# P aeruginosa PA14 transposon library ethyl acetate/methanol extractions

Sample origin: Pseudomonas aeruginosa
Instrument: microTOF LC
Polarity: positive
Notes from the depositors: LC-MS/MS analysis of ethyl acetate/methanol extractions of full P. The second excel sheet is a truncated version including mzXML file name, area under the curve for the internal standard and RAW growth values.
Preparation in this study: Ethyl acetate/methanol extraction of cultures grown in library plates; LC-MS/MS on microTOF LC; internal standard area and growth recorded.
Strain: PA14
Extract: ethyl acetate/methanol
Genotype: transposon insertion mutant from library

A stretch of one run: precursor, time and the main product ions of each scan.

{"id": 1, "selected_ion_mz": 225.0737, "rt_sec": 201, "x": [152.0526,153.0488,159.0718,170.0642,171.0569,179.0624,180.0634,197.0722,207.0571,208.0588], "intensity": [9,4,2,3,5,100,19,6,36,3]}

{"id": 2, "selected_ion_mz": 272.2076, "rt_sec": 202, "x": [96.1114,146.0581,147.0690,156.0685,159.0691,167.0745,168.0839,172.0777,184.0752,185.0843,186.0870,199.0946,258.1538,270.1839], "intensity": [21,13,12,12,77,14,29,51,37,56,27,15,14,100]}

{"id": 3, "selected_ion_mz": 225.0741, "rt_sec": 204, "x": [152.0511,153.0475,170.0625,171.0575,179.0635,180.0641,197.0725,207.0577,208.0594], "intensity": [8,5,3,4,100,15,6,36,6]}

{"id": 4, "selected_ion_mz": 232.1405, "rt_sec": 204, "x": [50.0613,130.0607,144.0776,147.0691,158.0620,159.0695,162.0538,163.0566,172.0756,173.0831,174.0695,175.0623,186.0933,230.1488], "intensity": [7,8,6,13,13,100,23,13,21,7,7,15,60,9]}

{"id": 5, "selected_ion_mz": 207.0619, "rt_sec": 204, "x": [102.0363,121.0421,128.0550,133.0507,152.0493,153.0471,162.0571,170.0647,171.0604,178.0320,179.0603,180.0619,197.0680], "intensity": [5,5,5,5,18,24,7,10,8,13,100,26,6]}

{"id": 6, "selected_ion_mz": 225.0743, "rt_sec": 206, "x": [152.0511,153.0463,170.0605,171.0557,179.0629,180.0653,197.0719,207.0574,208.0594], "intensity": [7,6,4,5,100,19,6,38,8]}

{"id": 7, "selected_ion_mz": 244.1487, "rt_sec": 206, "x": [132.0451,144.0543,145.0505,154.0651,158.0612,159.0686,160.0749,172.0768,173.0837,175.0598,184.0768,186.0892,212.1021,242.1528], "intensity": [19,12,16,13,41,100,23,15,23,21,14,20,17,17]}

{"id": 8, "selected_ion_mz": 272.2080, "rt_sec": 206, "x": [159.0684,160.0749,168.0841,169.1015,172.0808,184.0746,185.0839,186.0877,187.0858,198.0882,202.0913,214.0887,270.1886,272.2045], "intensity": [62,7,6,8,33,25,35,11,6,9,6,6,61,100]}

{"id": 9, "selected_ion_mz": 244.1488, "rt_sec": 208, "x": [95.0458,120.0482,146.0580,156.0842,158.0573,159.0721,160.0705,162.0627,172.0761,175.0629,176.0639,184.0780,186.0572,187.0598], "intensity": [25,23,39,21,51,61,78,22,100,80,20,42,33,19]}

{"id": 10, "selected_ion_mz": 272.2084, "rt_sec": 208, "x": [124.1328,130.0605,144.0512,159.0709,160.0733,168.0855,172.0761,173.0801,177.0419,184.0770,185.0857,186.1021,198.0939,270.1907], "intensity": [12,10,14,60,20,14,57,36,13,50,42,11,15,100]}

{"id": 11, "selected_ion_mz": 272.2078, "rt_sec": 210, "x": [155.0589,158.0655,159.0680,160.0725,172.0782,174.0526,175.0631,184.0765,185.0869,186.0885,187.0973,212.1073,256.1608,270.1852], "intensity": [10,11,43,11,57,11,11,61,36,13,10,11,12,100]}

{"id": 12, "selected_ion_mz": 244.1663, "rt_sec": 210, "x": [120.0833,157.1453,158.0713,159.0681,160.0700,172.0814,175.0631,184.0736,185.0888,186.0763,188.0710,197.0873,198.0887,242.1539], "intensity": [8,7,7,100,14,24,16,21,9,8,16,8,11,10]}

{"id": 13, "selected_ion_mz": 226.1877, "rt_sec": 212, "x": [152.0497,171.0550,172.0652,179.0631,180.0617,181.1017,184.0791,190.1585,197.0511,207.0529,215.1160], "intensity": [7,7,7,100,10,5,8,7,6,25,7]}

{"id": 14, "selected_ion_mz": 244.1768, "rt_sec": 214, "x": [148.0677,158.0733,159.0705,160.0730,172.0786,175.0653,177.0758,184.0780,185.0872,186.0887,198.0974,204.0625,242.1551,244.1741], "intensity": [7,7,62,13,18,10,6,33,10,8,8,6,12,100]}

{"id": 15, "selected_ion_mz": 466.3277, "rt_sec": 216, "x": [147.1213,159.1202,185.1285,198.1140,199.1486,209.1347,213.1634,241.1662,319.2433,337.2520,338.2622,412.2841,413.2874,430.2918], "intensity": [20,27,25,17,30,31,30,16,76,100,23,85,22,18]}

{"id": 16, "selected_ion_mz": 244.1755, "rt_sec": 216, "x": [104.0484,146.0601,158.0933,159.0714,160.0740,172.0794,174.0600,175.0657,184.0819,185.0829,186.0667,240.0789,242.1537,244.1717], "intensity": [4,16,4,45,12,19,7,13,16,13,13,4,12,100]}

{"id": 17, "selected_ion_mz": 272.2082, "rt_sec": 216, "x": [84.9520,144.0928,159.0709,168.0825,172.0764,173.0799,175.0662,184.0771,185.0833,186.0870,206.1164,218.9850,270.1853,272.2045], "intensity": [3,3,19,8,22,7,8,23,13,11,3,3,38,100]}

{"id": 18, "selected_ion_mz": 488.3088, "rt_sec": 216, "x": [107.0803,133.0286,174.1115,177.1778,200.0941,245.0423,261.1172,338.2545,353.1741,413.2790,443.2322,446.8626,470.3007,471.3016], "intensity": [59,76,67,50,76,57,85,72,63,100,87,50,83,70]}

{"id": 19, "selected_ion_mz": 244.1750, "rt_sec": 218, "x": [146.0621,147.0654,159.0689,160.0749,161.0764,162.0567,163.1458,172.0788,173.0817,175.0603,184.0739,185.0824,242.1561,244.1727], "intensity": [7,7,52,5,4,4,4,29,4,4,10,5,7,100]}

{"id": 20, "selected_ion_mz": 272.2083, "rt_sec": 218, "x": [130.0659,156.0762,159.0688,160.0728,168.0753,172.0749,173.0782,175.0616,184.0751,185.0823,186.0900,188.0748,214.0947,270.1841], "intensity": [10,6,69,22,5,24,6,10,53,28,21,8,5,100]}

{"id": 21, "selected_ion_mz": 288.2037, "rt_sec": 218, "x": [158.0610,159.0641,162.0567,172.0788,183.0712,184.0782,185.0832,186.0898,188.0723,197.0848,198.0950,270.1868,271.1867,286.1831], "intensity": [24,58,24,56,20,25,23,21,33,18,38,100,37,60]}

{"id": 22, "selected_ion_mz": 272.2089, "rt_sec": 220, "x": [159.0691,160.0724,172.0773,173.0828,175.0609,176.0675,184.0768,185.0847,186.0917,188.0705,196.0747,198.0879,229.1638,270.1853], "intensity": [100,12,30,17,16,5,43,42,7,11,5,10,6,90]}

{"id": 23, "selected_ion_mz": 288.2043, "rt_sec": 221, "x": [116.0523,159.0678,160.0726,172.0761,173.0779,175.0640,185.0834,185.1465,186.0926,198.0914,268.1613,270.1903,271.1911,286.1844], "intensity": [14,100,31,21,21,36,14,13,29,40,13,55,15,29]}

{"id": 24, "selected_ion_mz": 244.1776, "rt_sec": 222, "x": [130.0709,131.0725,144.0441,158.0612,159.0686,160.0782,172.0774,173.0782,175.0644,184.0784,185.0839,186.0909,199.0998,242.1554], "intensity": [6,4,6,7,100,9,36,14,7,29,9,31,5,11]}

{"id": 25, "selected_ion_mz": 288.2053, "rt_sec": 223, "x": [146.0567,147.0661,158.0616,159.0701,172.0772,175.0630,184.0772,186.0961,197.0735,198.0898,200.0988,212.1066,270.1848,286.1793], "intensity": [24,30,20,85,35,33,39,51,22,74,22,21,100,44]}

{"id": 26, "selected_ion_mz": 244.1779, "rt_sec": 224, "x": [132.0817,145.0527,158.0591,159.0697,160.0742,162.0538,172.0779,173.0858,174.0817,175.0651,184.0731,186.0899,198.0921,242.1550], "intensity": [8,6,5,100,12,6,30,6,6,7,17,5,7,18]}

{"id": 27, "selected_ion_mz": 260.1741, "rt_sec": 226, "x": [146.0606,147.0704,158.0603,159.0688,162.0570,172.0763,173.0830,175.0632,176.0713,184.0762,186.0917,188.0719,189.0787,258.1562], "intensity": [25,16,12,100,35,23,8,93,16,7,39,24,9,10]}

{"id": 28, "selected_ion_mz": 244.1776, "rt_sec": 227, "x": [131.0678,146.0608,159.0696,160.0744,172.0783,173.0814,174.0831,175.0673,184.0759,185.0877,186.0579,188.0718,198.0926,242.1544], "intensity": [4,12,100,17,37,7,4,9,16,12,7,5,5,29]}

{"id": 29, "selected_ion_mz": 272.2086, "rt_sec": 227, "x": [132.0377,156.0761,159.0674,160.0701,172.0777,173.0795,175.0616,176.0762,184.0771,185.0844,186.0873,187.0891,198.0944,270.1877], "intensity": [5,6,100,17,61,20,21,6,63,27,15,8,16,76]}

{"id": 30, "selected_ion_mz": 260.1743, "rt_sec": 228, "x": [146.0616,147.0694,158.0609,159.0695,160.0709,162.0570,172.0777,175.0643,176.0691,186.0914,188.0718,198.0928,214.1228,258.1603], "intensity": [9,25,10,100,8,26,21,100,12,43,18,6,6,7]}

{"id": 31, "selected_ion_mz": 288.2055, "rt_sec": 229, "x": [158.0609,159.0696,160.0733,172.0757,173.0829,175.0654,184.0806,185.0849,186.0919,198.0941,228.2279,270.1875,271.1934,286.1797], "intensity": [4,53,9,18,4,7,9,4,7,10,5,100,30,14]}

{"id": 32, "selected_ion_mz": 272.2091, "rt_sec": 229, "x": [104.0611,158.0650,159.0701,160.0719,172.0748,173.0822,175.0635,184.0762,185.0860,186.0913,187.0943,198.0953,214.1258,270.1866], "intensity": [4,9,100,11,32,6,14,59,30,11,4,10,4,61]}

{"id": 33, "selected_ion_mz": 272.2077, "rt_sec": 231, "x": [130.0678,147.0639,159.0686,160.0761,168.0837,172.0771,173.0830,175.0615,184.0768,185.0829,186.0924,199.0952,200.0951,270.1887], "intensity": [9,5,75,9,5,26,7,9,45,35,14,7,5,100]}

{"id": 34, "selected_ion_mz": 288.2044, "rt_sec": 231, "x": [116.0525,158.0590,159.0693,172.0789,175.0628,184.0791,188.0727,198.0977,199.0976,202.0980,228.2337,270.1891,271.1925,286.1789], "intensity": [16,19,89,28,100,40,22,27,18,18,18,75,23,46]}

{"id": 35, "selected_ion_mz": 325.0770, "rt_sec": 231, "x": [88.0222,109.0746,128.0620,146.0266,172.0437,173.0485,180.0529,190.0329,191.0348,192.0264,193.0523,219.0507,281.0041,314.9777], "intensity": [12,11,9,100,35,12,14,62,16,16,9,9,11,11]}

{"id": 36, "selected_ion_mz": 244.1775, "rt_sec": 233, "x": [145.0551,158.0584,159.0694,160.0742,168.0835,172.0773,173.0811,175.0658,183.0682,184.0779,185.0837,186.0877,198.0937,242.1573], "intensity": [3,3,100,17,11,28,15,6,2,40,25,8,5,24]}

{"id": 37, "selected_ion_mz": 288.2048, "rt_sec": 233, "x": [146.0629,159.0672,162.0533,172.0734,175.0625,184.0729,186.0604,196.0956,198.0927,199.0974,210.0973,212.1069,270.1772,286.1800], "intensity": [15,64,12,39,100,44,15,16,20,16,14,14,32,65]}

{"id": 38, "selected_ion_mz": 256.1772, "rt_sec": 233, "x": [145.0490,146.0604,158.0610,159.0699,172.0836,177.0417,180.0909,183.0712,184.0776,185.0861,186.0568,187.0878,188.0748,198.0919], "intensity": [15,48,22,100,23,18,14,33,75,15,62,12,21,35]}

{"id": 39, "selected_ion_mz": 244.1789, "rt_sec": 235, "x": [130.0658,158.0587,159.0700,160.0740,172.0776,173.0831,184.0777,185.0813,242.1543], "intensity": [5,4,100,9,30,4,3,3,3]}

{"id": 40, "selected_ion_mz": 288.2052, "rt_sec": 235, "x": [146.0568,147.0694,159.0712,160.0762,162.0573,172.0757,173.0754,175.0656,184.0793,188.0701,198.0933,228.2315,270.1866,286.1824], "intensity": [20,16,72,35,55,30,21,89,30,22,32,21,25,100]}

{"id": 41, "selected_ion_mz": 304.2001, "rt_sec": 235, "x": [146.0501,158.0636,159.0695,174.0568,175.0612,176.0950,184.0766,187.0596,198.0921,246.2104,286.1845,287.1876,288.1755,302.1768], "intensity": [8,10,36,14,18,8,14,9,9,8,100,20,10,9]}

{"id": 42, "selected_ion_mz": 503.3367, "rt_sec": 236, "x": [166.1554,183.1573,197.0847,211.0869,230.1106,242.1567,244.0648,244.1702,245.1795,260.1664,261.1606,265.1017,330.1671,337.1760], "intensity": [4,3,4,4,4,9,3,100,28,27,6,4,4,5]}

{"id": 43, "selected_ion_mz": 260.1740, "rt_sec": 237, "x": [130.0679,146.0609,147.0696,148.0747,158.0619,159.0704,160.0717,162.0568,172.0783,175.0660,176.0688,186.0918,188.0724,189.0795], "intensity": [5,12,30,4,5,41,3,12,11,100,13,20,21,3]}

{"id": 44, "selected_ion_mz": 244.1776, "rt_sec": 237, "x": [120.0412,146.0601,147.0688,158.0653,159.0697,160.0721,161.0684,172.0775,173.0901,174.0860,175.0608,184.0712,186.0549,197.0581], "intensity": [5,12,4,5,100,23,5,57,10,9,13,6,16,5]}

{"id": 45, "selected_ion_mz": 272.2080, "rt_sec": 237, "x": [130.0696,158.0673,159.0700,160.0704,172.0775,173.0849,175.0668,184.0776,185.0833,186.0877,188.0742,198.0911,199.0986,270.1877], "intensity": [7,5,96,11,40,6,17,45,44,14,6,5,8,100]}

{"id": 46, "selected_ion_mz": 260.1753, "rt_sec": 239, "x": [130.0669,146.0612,147.0692,158.0614,159.0699,160.0727,162.0568,172.0775,175.0651,176.0692,186.0924,187.0932,188.0724,214.1250], "intensity": [5,8,15,12,100,8,23,21,66,8,38,5,13,4]}

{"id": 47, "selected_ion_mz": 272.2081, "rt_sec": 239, "x": [143.0771,158.0637,159.0709,160.0707,168.0839,172.0781,173.0854,175.0646,177.0421,184.0769,185.0840,186.0897,199.1018,270.1873], "intensity": [8,5,71,9,5,28,23,6,5,55,36,17,8,100]}

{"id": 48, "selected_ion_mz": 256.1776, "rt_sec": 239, "x": [142.0573,146.0628,147.0636,159.0703,162.0546,172.0770,174.0559,175.0659,184.0919,185.0905,186.0610,188.0745,242.1574,256.1760], "intensity": [13,21,27,100,21,77,13,65,15,15,33,44,12,23]}

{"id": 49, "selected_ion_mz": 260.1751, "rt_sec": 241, "x": [130.0653,146.0616,147.0685,158.0618,159.0697,160.0723,162.0569,172.0766,173.0826,175.0651,176.0689,186.0921,188.0714,189.0780], "intensity": [5,7,15,11,100,8,22,20,5,77,12,32,12,5]}

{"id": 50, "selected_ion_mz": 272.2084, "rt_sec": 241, "x": [130.0683,158.0655,159.0687,160.0729,161.0767,168.0816,172.0786,173.0795,175.0614,184.0776,185.0834,186.0901,198.0933,270.1873], "intensity": [6,7,100,13,6,9,37,19,12,57,35,21,8,75]}

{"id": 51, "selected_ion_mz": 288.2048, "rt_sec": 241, "x": [158.0655,159.0708,162.0550,172.0780,175.0623,176.0702,183.0690,184.0771,186.0625,188.0719,198.0967,200.0739,228.2316,286.1814], "intensity": [27,24,29,28,72,16,20,21,32,20,18,17,15,100]}

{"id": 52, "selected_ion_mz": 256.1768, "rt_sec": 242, "x": [130.0679,146.0625,147.0718,158.0575,159.0687,172.0777,173.0701,174.0573,175.0652,176.0716,184.0773,186.0563,189.0764,202.0917], "intensity": [19,33,14,13,81,34,10,14,73,11,45,100,11,25]}

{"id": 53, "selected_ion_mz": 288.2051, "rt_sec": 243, "x": [146.0614,147.0720,158.0629,159.0715,160.0681,172.0755,175.0640,176.0697,184.0785,185.0883,186.0660,189.0762,198.0928,286.1822], "intensity": [19,15,19,55,27,27,86,24,40,14,15,18,27,100]}

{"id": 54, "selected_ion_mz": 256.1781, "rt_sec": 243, "x": [117.0708,146.0610,147.0725,159.0674,165.0645,172.0824,173.0781,173.1704,175.0643,184.0751,185.0832,186.0574,188.0726,251.0344], "intensity": [8,27,20,80,8,34,16,8,85,18,19,100,27,8]}

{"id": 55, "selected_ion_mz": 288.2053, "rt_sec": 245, "x": [147.0665,158.0595,159.0675,160.0746,162.0523,172.0773,175.0637,176.0703,184.0782,198.0905,199.0961,202.0828,228.2288,286.1840], "intensity": [12,15,100,18,22,28,66,23,31,23,13,11,12,64]}

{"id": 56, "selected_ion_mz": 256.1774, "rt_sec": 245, "x": [130.0674,146.0608,159.0713,172.0786,175.0641,184.0777,185.0932,186.0560,188.0734,197.0844,199.1029,200.0700,201.0791,202.0909], "intensity": [8,15,44,28,43,15,16,100,9,13,7,7,10,10]}

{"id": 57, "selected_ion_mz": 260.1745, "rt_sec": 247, "x": [146.0613,147.0692,159.0683,174.0566,175.0657,176.0685,186.0589,188.0717,189.0796,202.0885,258.1774], "intensity": [13,24,2,3,100,13,6,25,5,2,4]}

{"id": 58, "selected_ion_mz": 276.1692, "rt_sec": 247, "x": [146.0655,147.0661,159.0691,160.0691,162.0562,173.0882,175.0639,176.0691,188.0741,189.0808,200.1039,202.0929,273.2019,274.1849], "intensity": [13,12,17,9,11,7,79,27,20,6,7,20,7,100]}

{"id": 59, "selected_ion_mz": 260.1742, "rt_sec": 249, "x": [130.0661,133.0533,146.0620,147.0699,148.0728,162.0563,174.0580,175.0655,176.0683,188.0724,189.0777], "intensity": [2,2,14,29,3,2,2,100,18,27,6]}

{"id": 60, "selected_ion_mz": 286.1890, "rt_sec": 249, "x": [158.0604,159.0692,162.0554,172.0757,174.0521,175.0606,183.0683,184.0782,185.0831,186.0634,188.0721,198.0912,199.0965,240.1394], "intensity": [33,100,37,36,21,31,25,74,19,34,22,58,17,16]}

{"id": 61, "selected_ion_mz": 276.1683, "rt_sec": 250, "x": [146.0605,147.0728,159.0657,160.0631,174.0590,175.0620,176.0684,188.0695,200.1026,202.0869,230.1202,273.2060,274.1873,276.1679], "intensity": [9,7,20,12,8,70,16,24,6,8,7,24,100,7]}

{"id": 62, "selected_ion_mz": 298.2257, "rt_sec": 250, "x": [81.0442,146.0726,159.0705,160.0667,172.0791,173.0864,174.0857,175.0626,196.0748,199.0940,212.1067,237.1050,272.9105,282.1801], "intensity": [19,21,100,27,71,23,27,28,28,23,23,23,22,19]}

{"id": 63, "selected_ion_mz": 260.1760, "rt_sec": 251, "x": [133.0532,146.0626,147.0704,148.0744,159.0680,175.0661,176.0686,186.0581,188.0731,189.0791,258.1849], "intensity": [2,16,27,3,3,100,17,3,25,7,5]}

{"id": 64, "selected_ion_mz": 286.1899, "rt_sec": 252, "x": [146.0606,159.0698,160.0772,162.0545,172.0785,175.0637,183.0722,184.0770,185.0835,186.0592,188.0748,198.0928,240.1388,284.1999], "intensity": [18,100,19,30,32,54,20,69,20,22,28,78,25,19]}

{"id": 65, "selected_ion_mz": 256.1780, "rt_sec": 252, "x": [130.0663,146.0580,158.0613,159.0705,168.0842,172.0757,173.0804,175.0681,184.0778,185.0856,186.0576,188.0767,199.1054,202.0877], "intensity": [12,20,11,80,16,86,16,42,100,55,80,19,11,15]}

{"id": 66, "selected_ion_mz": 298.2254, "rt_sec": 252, "x": [116.0388,146.0580,158.0653,159.0706,171.0633,172.0762,172.1655,173.0783,184.0644,197.1028,198.0927,212.1070,238.1567,296.2022], "intensity": [14,26,13,100,15,62,15,73,17,14,31,16,19,38]}

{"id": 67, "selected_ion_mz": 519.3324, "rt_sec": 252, "x": [258.1820,259.1530,260.1667,261.1702,270.1845], "intensity": [12,2,100,12,2]}

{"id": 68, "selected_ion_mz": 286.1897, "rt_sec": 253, "x": [146.0629,158.0623,159.0685,162.0549,172.0766,175.0646,183.0691,184.0770,185.0857,186.0654,198.0922,202.0841,212.1099,284.2014], "intensity": [18,21,100,28,41,69,25,57,23,34,90,17,24,21]}

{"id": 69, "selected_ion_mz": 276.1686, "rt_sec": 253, "x": [146.0617,147.0706,159.0694,160.0704,162.0591,172.0750,175.0645,176.0671,186.0948,188.0721,189.0797,202.0880,273.2061,274.1839], "intensity": [8,10,24,4,3,3,100,10,4,22,7,9,15,75]}

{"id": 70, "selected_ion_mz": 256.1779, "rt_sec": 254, "x": [130.0647,146.0639,159.0695,172.0774,172.1640,173.0828,174.0665,175.0659,184.0794,185.0835,186.0573,198.0883,202.0889,211.0593], "intensity": [4,12,100,38,5,7,4,24,10,6,50,6,7,4]}

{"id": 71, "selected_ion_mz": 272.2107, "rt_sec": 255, "x": [158.0624,159.0706,160.0735,162.0542,168.0812,172.0775,173.0835,175.0638,184.0775,185.0842,186.0907,188.0750,198.0928,270.1885], "intensity": [3,93,16,2,8,43,11,10,49,39,15,3,5,100]}

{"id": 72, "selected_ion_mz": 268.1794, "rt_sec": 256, "x": [130.0658,145.0518,159.0687,160.0736,168.0823,172.0761,173.0829,183.0680,184.0775,185.0840,186.0901,198.0947,199.0991], "intensity": [2,2,42,3,11,25,2,3,100,49,11,7,3]}

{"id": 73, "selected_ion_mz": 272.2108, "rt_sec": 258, "x": [158.0611,159.0701,160.0736,168.0816,172.0775,173.0825,174.0852,175.0633,184.0778,185.0837,186.0909,187.0932,198.0927,270.1882], "intensity": [3,100,12,7,46,9,2,8,58,38,14,2,5,96]}

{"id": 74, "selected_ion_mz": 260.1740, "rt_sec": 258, "x": [146.0627,147.0684,158.0667,174.0567,175.0641,176.0650,186.0569,187.0607,188.0723,189.0820,200.0699,201.0759,202.0873,258.1501], "intensity": [15,17,5,5,100,9,91,15,19,6,8,5,8,39]}

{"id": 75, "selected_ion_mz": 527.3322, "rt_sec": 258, "x": [184.0816,211.1334,250.1870,259.1682,270.1867,271.1871,272.1992,273.2090,274.1848,329.0218,357.1856,381.2611,401.1397,527.3282], "intensity": [8,11,8,7,100,26,92,11,9,10,16,26,7,10]}

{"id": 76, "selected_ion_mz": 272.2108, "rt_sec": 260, "x": [130.0673,158.0614,159.0699,160.0739,168.0818,172.0775,173.0818,175.0649,184.0782,185.0844,186.0901,198.0927,199.0977,270.1884], "intensity": [3,3,100,14,8,39,11,4,56,35,12,6,2,98]}

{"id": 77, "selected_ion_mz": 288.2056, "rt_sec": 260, "x": [147.0669,158.0621,159.0692,160.0738,162.0579,172.0768,175.0651,176.0719,183.0692,184.0788,186.0858,188.0722,198.0936,286.1826], "intensity": [11,16,100,11,29,20,44,11,14,29,29,16,22,74]}

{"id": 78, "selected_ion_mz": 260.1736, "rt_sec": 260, "x": [130.0708,146.0613,147.0683,148.0754,160.0831,174.0566,175.0650,176.0675,186.0564,187.0574,188.0704,189.0878,202.0860,258.1491], "intensity": [4,16,24,7,4,7,100,13,43,14,21,3,9,34]}

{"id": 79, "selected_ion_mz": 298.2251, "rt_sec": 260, "x": [159.0716,160.0730,172.0759,173.0834,183.0721,184.0769,185.0863,196.1377,198.0938,210.0976,212.1026,229.1355,268.2038,296.1945], "intensity": [76,23,100,16,6,6,8,6,20,13,9,7,7,16]}

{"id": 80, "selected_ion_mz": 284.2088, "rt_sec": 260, "x": [158.0592,159.0692,160.0757,162.0578,172.0748,175.0642,183.0673,184.0762,185.0878,186.0560,188.0733,198.0945,212.1100,226.1245], "intensity": [24,99,24,42,59,49,29,93,27,32,21,100,27,21]}

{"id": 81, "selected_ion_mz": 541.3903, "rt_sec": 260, "x": [159.0704,172.0736,185.0830,242.9115,268.1829,270.1874,271.1906,272.2024,273.2040,277.0543,289.2048,437.2006], "intensity": [3,2,4,2,3,97,31,100,17,2,2,2]}

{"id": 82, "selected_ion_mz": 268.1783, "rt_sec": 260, "x": [159.0702,160.0734,168.0822,172.0770,173.0836,183.0691,184.0788,185.0857,186.0925,198.0921,199.1022], "intensity": [31,3,14,18,2,3,100,57,12,7,2]}

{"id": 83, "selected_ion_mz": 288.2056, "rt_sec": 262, "x": [158.0617,159.0708,160.0745,162.0564,172.0781,175.0646,176.0712,183.0723,184.0782,185.0836,186.0871,188.0738,198.0944,286.1831], "intensity": [16,100,10,29,29,34,12,7,25,8,27,19,28,57]}

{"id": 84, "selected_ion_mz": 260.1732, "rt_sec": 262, "x": [120.0607,130.0632,132.0821,146.0594,147.0690,158.0520,174.0573,175.0648,176.0683,186.0573,187.0558,188.0696,200.0749,258.1501], "intensity": [3,5,2,20,15,3,3,100,10,24,6,15,4,14]}

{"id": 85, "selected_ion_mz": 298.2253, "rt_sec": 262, "x": [159.0681,160.0718,162.0610,163.0568,172.0767,173.0818,176.0684,184.0826,198.0961,209.0830,211.0997,212.1076,241.1371,296.2050], "intensity": [100,16,8,8,80,26,12,7,15,7,8,7,7,15]}

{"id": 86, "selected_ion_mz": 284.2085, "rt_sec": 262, "x": [146.0603,158.0596,159.0691,162.0560,172.0777,174.0550,175.0671,183.0678,184.0790,185.0850,186.0622,198.0914,212.1091,226.1268], "intensity": [16,41,91,34,34,18,32,21,61,37,33,100,18,20]}

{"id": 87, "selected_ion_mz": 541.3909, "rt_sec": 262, "x": [185.0819,270.1872,271.1925,272.2043,273.2061,287.1820,288.2006], "intensity": [3,99,19,100,17,2,4]}

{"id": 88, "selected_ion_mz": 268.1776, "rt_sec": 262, "x": [158.0614,159.0701,160.0760,168.0818,172.0782,173.0848,183.0728,184.0782,185.0856,186.0921,198.0920], "intensity": [2,62,4,21,25,3,4,100,78,17,17]}

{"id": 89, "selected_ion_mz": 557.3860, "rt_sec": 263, "x": [162.0572,172.0824,250.2583,270.1872,271.1896,272.2032,273.2039,278.1062,284.1910,286.1818,287.1840,288.1974,292.7499,301.1299], "intensity": [4,5,4,64,8,100,27,5,9,34,13,84,4,4]}

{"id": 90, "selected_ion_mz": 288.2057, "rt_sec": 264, "x": [158.0613,159.0703,160.0738,162.0580,172.0775,175.0646,176.0707,183.0692,184.0776,185.0840,186.0903,188.0717,198.0929,286.1834], "intensity": [14,100,11,26,26,30,8,12,32,13,30,13,32,56]}

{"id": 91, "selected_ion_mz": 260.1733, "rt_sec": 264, "x": [145.0815,146.0607,147.0710,161.0525,175.0641,176.0722,177.0675,186.0560,187.0601,188.0741,188.1426,189.0730,258.1524,260.1695], "intensity": [2,17,19,2,68,6,2,18,2,9,3,5,12,100]}
